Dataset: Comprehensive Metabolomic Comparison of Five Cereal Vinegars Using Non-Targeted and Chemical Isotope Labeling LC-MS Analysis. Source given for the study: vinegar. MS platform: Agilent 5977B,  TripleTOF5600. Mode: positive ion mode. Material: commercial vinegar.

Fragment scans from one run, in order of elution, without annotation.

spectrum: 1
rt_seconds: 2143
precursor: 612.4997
MZ: [73.0496, 221.0858, 266.9976, 268.0038, 268.9954, 281.0470, 281.0578, 282.0534, 283.0446, 355.0734, 356.0780, 357.0586, 357.0738, 595.4865]
ab: [219, 339, 557, 498, 513, 223, 223, 223, 304, 1000, 771, 696, 676, 673]

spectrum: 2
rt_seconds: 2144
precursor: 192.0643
MZ: [53.0470, 65.0443, 91.0563, 119.0498, 149.0306, 162.0375, 163.0457]
ab: [64, 35, 560, 333, 506, 1000, 334]

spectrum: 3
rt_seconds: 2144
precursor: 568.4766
MZ: [102.0946, 284.2860, 284.3026, 311.2734, 311.2936, 312.3251, 551.4412, 551.4503, 551.4771]
ab: [127, 212, 212, 333, 1000, 334, 591, 740, 740]

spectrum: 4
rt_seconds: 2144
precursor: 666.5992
MZ: [283.2554, 283.2689, 283.2958, 309.2744, 630.6082, 666.5927]
ab: [212, 135, 19, 291, 115, 1000]

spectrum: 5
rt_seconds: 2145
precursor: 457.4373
MZ: [91.0546, 138.9005, 254.8129, 256.2567, 366.3707]
ab: [67, 82, 74, 187, 1000]

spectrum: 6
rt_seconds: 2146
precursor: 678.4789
MZ: [89.0614, 115.0899, 121.0625, 177.1153, 264.2589, 377.3238, 378.3041, 395.3211, 396.3249, 661.4317, 678.4889]
ab: [86, 257, 75, 152, 74, 358, 310, 408, 181, 234, 1000]

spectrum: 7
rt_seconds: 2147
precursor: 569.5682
MZ: [102.0896, 284.2860, 285.2956, 311.2844, 312.2992, 313.3320, 569.5736]
ab: [7, 110, 106, 209, 56, 49, 1000]

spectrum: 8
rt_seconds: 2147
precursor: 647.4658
MZ: [147.1102, 235.0557, 283.2671, 284.2572, 312.3123, 347.1681, 601.5045]
ab: [124, 625, 515, 687, 540, 190, 1000]

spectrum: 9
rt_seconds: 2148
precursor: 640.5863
MZ: [283.2611, 640.5939]
ab: [1000, 949]

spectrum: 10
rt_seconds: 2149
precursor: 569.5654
MZ: [70.0654, 284.2621, 284.2943, 285.2971, 311.2935, 312.2928, 312.3127, 507.3495, 569.5662]
ab: [10, 20, 199, 60, 94, 83, 31, 53, 1000]

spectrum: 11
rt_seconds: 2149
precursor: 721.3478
MZ: [721.3315, 721.3506, 721.3804, 721.4423, 721.4757, 721.5022, 721.5496, 721.5800]
ab: [256, 103, 1000, 77, 154, 51, 205, 103]

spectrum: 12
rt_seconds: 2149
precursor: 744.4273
MZ: [119.0852, 285.1586, 347.1447, 417.2014, 425.3291, 431.2226, 479.2053, 563.3053, 699.3650, 744.4254]
ab: [225, 121, 72, 132, 53, 188, 57, 92, 1000, 945]
